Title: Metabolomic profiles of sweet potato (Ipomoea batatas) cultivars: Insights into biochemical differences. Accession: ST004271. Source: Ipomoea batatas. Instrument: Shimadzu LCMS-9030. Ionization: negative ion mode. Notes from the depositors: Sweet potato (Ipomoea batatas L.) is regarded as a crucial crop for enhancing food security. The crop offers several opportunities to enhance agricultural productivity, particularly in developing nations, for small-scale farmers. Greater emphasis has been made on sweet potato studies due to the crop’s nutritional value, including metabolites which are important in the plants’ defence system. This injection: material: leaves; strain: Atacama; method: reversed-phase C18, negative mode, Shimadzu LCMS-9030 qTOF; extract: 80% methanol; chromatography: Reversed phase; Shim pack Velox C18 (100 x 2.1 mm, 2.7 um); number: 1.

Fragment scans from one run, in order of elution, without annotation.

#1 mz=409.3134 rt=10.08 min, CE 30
# > 40 %
409.3129

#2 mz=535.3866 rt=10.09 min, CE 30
# > 40 %
489.3788

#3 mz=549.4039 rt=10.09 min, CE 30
# > 40 %
503.3979

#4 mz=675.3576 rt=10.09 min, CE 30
# > 40 %
675.3648 / 657.3497

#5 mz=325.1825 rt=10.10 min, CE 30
# > 40 %
183.0127 / 325.1839

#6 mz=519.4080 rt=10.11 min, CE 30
# > 40 %
473.4007

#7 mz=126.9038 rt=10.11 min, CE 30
# > 40 %
126.9048

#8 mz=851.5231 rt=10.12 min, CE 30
# 10–40 %
111.8794
# > 40 %
851.5234 / 833.5110

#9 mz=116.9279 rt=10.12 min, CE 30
# > 40 %
100.9251

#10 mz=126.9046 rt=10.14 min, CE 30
# > 40 %
126.9054

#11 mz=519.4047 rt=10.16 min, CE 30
# ≤ 10 %
166.7334
# > 40 %
473.4001

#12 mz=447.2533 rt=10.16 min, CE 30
# > 40 %
279.2327
